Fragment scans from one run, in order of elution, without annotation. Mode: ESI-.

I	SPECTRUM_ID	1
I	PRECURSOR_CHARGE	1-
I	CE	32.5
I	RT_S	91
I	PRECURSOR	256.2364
m/z, Intensity
56.6703, 4
57.3999, 5
90.4395, 5
128.2529, 6
158.7349, 6
161.0455, 6
256.2363, 100
END

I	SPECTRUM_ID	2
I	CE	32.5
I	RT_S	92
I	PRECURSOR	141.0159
m/z, Intensity
59.0124, 100
END

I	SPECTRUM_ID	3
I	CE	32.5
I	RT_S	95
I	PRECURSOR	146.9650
m/z, Intensity
61.9869, 100
END

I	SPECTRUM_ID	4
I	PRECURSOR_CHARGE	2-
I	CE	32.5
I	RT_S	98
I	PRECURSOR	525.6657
m/z, Intensity
78.9576, 100
91.6824, 11
92.1007, 15
97.0184, 13
134.0463, 57
213.8298, 13
333.4406, 14
351.2789, 11
554.0122, 13
813.6741, 14
915.2657, 14
972.3698, 17
END

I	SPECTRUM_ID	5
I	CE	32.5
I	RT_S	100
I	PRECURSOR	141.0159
m/z, Intensity
59.0124, 100
END

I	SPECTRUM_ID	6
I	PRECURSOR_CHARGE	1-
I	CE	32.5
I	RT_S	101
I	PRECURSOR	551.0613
m/z, Intensity
54.0651, 5
61.9869, 100
71.9218, 6
92.1015, 20
354.2321, 6
361.0427, 13
381.0489, 71
444.6935, 6
488.0653, 55
END

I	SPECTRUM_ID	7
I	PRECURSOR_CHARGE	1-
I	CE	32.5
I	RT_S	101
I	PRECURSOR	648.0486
m/z, Intensity
100.9323, 41
115.9195, 100
158.9747, 40
282.8568, 5
417.2057, 5
423.4768, 6
569.9609, 6
END

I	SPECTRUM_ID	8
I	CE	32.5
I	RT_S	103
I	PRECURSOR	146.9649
m/z, Intensity
61.9869, 100
END

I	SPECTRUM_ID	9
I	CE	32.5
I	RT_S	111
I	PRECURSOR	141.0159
m/z, Intensity
59.0124, 100
END

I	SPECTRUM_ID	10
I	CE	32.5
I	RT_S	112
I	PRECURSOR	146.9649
m/z, Intensity
61.9869, 100
END

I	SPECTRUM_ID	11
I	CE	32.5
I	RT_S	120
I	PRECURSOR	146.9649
m/z, Intensity
61.9869, 100
END

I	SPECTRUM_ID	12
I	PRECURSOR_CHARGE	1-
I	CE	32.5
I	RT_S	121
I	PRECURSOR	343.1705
m/z, Intensity
92.1016, 19
106.0411, 48
119.0488, 100
183.0805, 17
188.0324, 11
211.1126, 91
223.1132, 23
317.9437, 11
343.1707, 73
END

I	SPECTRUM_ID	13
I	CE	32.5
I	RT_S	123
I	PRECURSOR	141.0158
m/z, Intensity
59.0124, 100
END

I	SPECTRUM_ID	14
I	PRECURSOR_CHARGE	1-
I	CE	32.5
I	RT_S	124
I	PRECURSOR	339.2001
m/z, Intensity
52.9675, 1
78.0047, 1
92.1003, 3
142.8257, 2
145.1370, 2
148.1865, 2
183.0111, 11
339.1999, 100
END

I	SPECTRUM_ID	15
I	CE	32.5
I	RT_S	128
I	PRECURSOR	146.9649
m/z, Intensity
61.9869, 100
END

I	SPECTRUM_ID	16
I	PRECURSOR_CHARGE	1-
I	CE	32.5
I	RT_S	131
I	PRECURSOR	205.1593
m/z, Intensity
62.0226, 2
91.0535, 1
120.9041, 2
162.8929, 2
205.1593, 100
END

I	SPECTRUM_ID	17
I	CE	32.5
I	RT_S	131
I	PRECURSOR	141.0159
m/z, Intensity
59.0124, 100
END

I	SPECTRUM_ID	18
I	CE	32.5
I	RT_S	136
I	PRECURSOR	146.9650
m/z, Intensity
61.9869, 100
END

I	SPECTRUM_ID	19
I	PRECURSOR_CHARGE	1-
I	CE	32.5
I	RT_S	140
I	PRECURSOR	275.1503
m/z, Intensity
59.8922, 8
90.0193, 9
92.1014, 10
139.1117, 65
183.1022, 44
201.1126, 100
218.1009, 10
256.9503, 10
275.1499, 16
END

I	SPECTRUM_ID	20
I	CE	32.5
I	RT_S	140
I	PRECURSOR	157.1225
m/z, Intensity
59.0123, 8
97.0646, 2
98.9376, 7
99.9607, 2
113.0957, 5
113.9248, 20
139.0750, 3
157.1224, 100
END

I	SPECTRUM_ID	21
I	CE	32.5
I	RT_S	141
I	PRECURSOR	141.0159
m/z, Intensity
59.0124, 100
END

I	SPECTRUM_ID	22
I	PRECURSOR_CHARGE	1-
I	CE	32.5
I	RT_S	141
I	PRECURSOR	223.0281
m/z, Intensity
50.9657, 3
74.9893, 6
92.1025, 3
144.0855, 3
200.8285, 3
223.0281, 100
END

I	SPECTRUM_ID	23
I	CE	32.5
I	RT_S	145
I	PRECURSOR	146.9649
m/z, Intensity
61.9869, 100
END

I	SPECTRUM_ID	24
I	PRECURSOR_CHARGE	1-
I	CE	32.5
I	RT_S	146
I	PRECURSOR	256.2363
m/z, Intensity
75.8430, 4
92.0994, 9
157.7482, 4
256.2365, 100
END

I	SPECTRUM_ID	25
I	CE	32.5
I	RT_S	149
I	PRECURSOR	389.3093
m/z, Intensity
59.0124, 100
END

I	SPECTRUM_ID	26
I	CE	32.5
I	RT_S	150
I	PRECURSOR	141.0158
m/z, Intensity
59.0124, 100
END

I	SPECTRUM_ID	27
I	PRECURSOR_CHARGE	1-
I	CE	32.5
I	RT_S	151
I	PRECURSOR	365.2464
m/z, Intensity
59.0125, 100
88.9192, 44
100.0461, 39
102.9553, 40
105.8916, 47
134.0854, 48
299.0555, 45
305.1969, 59
360.1917, 46
END

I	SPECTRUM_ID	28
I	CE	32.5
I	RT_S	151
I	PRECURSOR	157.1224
m/z, Intensity
53.0594, 2
59.0124, 10
61.0268, 2
73.0278, 2
92.0997, 4
96.9681, 2
97.0642, 3
98.9378, 16
111.0800, 2
113.0594, 6
113.0958, 6
113.9249, 65
114.9325, 4
115.9194, 2
116.9809, 2
139.0758, 3
157.1224, 100
END

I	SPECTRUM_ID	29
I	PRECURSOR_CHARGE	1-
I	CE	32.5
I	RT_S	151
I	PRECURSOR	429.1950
m/z, Intensity
59.0123, 7
74.9897, 6
91.0207, 23
92.1022, 11
100.9323, 34
115.9194, 100
116.9271, 14
132.0514, 6
166.0098, 7
196.2311, 6
261.2308, 6
273.1525, 6
END

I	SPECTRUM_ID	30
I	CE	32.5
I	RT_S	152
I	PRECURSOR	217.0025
m/z, Intensity
59.0124, 100
91.0686, 2
92.1011, 8
97.0644, 3
98.1169, 2
132.9815, 2
174.9916, 40
217.0023, 23
END

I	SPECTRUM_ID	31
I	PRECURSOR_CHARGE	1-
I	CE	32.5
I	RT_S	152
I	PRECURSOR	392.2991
m/z, Intensity
59.0124, 100
60.0157, 20
61.0167, 41
61.9870, 40
71.0584, 8
71.0623, 10
75.9919, 9
92.1005, 17
END

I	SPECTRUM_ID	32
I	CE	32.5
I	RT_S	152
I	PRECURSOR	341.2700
m/z, Intensity
341.2340, 68
341.2705, 62
341.3068, 100
353.7523, 33
1211.5110, 46
1744.7588, 41
2382.4968, 46
END

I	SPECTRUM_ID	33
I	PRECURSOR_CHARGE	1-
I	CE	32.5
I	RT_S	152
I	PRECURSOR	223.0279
m/z, Intensity
55.9884, 2
59.0123, 6
74.9893, 3
92.0997, 3
109.9194, 2
126.0376, 2
141.0157, 2
149.0085, 2
223.0280, 100
END

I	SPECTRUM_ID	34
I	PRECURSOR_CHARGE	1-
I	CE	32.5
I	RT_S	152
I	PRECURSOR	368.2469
m/z, Intensity
113.9416, 100
181.1228, 84
226.7447, 91
251.9933, 88
270.3019, 79
336.3084, 90
END

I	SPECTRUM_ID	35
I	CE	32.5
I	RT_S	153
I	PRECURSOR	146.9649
m/z, Intensity
61.9869, 100
END

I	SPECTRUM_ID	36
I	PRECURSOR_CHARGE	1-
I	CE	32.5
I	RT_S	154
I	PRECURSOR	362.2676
m/z, Intensity
113.1515, 18
119.0356, 19
134.8687, 19
217.8956, 21
255.2329, 100
END

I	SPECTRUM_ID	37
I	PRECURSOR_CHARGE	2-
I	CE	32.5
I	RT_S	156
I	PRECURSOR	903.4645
m/z, Intensity
148.9402, 21
157.2144, 25
177.8022, 22
223.3882, 27
263.9658, 30
288.4148, 29
290.0891, 100
745.2413, 38
1517.8479, 41
END

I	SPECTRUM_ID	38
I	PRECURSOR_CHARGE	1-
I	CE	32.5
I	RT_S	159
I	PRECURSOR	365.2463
m/z, Intensity
50.9259, 56
70.9337, 53
92.1024, 100
150.1505, 76
215.2577, 53
END

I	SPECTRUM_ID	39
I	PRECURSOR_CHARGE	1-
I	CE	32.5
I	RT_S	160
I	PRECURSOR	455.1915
m/z, Intensity
73.0574, 7
92.0981, 8
99.9243, 58
100.9320, 8
115.9194, 18
126.9289, 22
141.1361, 8
232.1771, 9
235.1993, 9
455.1909, 100
END

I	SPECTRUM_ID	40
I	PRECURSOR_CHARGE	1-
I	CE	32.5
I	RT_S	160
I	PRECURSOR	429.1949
m/z, Intensity
69.0771, 4
91.0201, 5
100.9323, 30
115.9194, 100
172.9533, 5
255.2997, 5
339.8750, 5
END

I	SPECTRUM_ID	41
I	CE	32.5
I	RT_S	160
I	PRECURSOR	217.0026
m/z, Intensity
59.0124, 100
61.9870, 5
112.9339, 3
134.8697, 3
151.8223, 3
170.8865, 5
174.9917, 42
217.0024, 19
END

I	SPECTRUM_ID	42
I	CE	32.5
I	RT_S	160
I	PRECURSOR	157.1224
m/z, Intensity
59.0123, 10
83.0127, 2
83.0491, 2
97.9306, 3
98.9377, 17
111.0799, 3
113.0595, 6
113.0957, 7
113.9250, 56
114.9328, 2
139.0753, 3
157.1224, 100
END

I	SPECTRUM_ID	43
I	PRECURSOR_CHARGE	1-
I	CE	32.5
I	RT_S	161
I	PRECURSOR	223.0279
m/z, Intensity
61.9868, 10
65.9557, 4
74.9891, 9
75.8937, 4
81.9251, 4
92.0988, 10
223.0281, 100
END

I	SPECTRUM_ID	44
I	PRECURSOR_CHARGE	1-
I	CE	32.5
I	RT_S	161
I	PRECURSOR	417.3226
m/z, Intensity
50.9847, 2
59.0124, 100
72.3284, 2
90.5299, 3
99.4473, 3
END

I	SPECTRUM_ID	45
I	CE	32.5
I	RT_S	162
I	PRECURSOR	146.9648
m/z, Intensity
61.9869, 100
END

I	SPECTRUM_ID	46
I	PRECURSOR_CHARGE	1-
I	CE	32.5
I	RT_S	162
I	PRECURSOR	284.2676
m/z, Intensity
55.9045, 6
243.2356, 7
274.7194, 9
284.2679, 100
END

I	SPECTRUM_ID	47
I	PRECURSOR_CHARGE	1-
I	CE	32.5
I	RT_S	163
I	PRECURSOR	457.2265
m/z, Intensity
59.0124, 4
75.0634, 4
88.8760, 4
92.0979, 5
92.1028, 5
100.9322, 33
105.0208, 4
115.9193, 100
116.9270, 8
127.1478, 5
162.7951, 4
163.8402, 4
172.9539, 7
323.8271, 4
323.8939, 5
392.7184, 5
END

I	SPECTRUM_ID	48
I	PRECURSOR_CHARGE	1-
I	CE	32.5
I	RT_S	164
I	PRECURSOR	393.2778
m/z, Intensity
92.1002, 100
95.9698, 47
262.8877, 50
306.9018, 46
END

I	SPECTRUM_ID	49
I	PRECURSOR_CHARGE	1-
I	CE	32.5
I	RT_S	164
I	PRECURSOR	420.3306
m/z, Intensity
59.0124, 100
60.0157, 16
61.0166, 24
61.9641, 5
61.9869, 33
92.1005, 22
END

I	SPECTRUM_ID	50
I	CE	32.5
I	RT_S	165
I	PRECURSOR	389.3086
m/z, Intensity
59.0124, 100
END

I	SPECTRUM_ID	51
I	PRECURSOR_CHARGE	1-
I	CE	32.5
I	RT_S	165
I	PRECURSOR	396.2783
m/z, Intensity
92.0973, 38
92.1022, 100
223.0663, 43
229.9818, 36
248.0337, 34
302.7172, 38
END

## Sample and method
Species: Homo sapiens
Instrument: Thermo Q Exactive Orbitrap
Preparation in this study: Frozen cell pellets extracted with cold methanol (2 million cells/mL), vortexed 30 min at 4 C, centrifuged. Reversed-phase C18 UHPLC on Q Exactive Orbitrap, positive and negative ion modes, full MS 125-1500 m/z plus top 10 MS2.
Method: negative ion mode, C18 reversed phase
Material: melanoma cells
Strain: A375
Extract: methanol
Sample: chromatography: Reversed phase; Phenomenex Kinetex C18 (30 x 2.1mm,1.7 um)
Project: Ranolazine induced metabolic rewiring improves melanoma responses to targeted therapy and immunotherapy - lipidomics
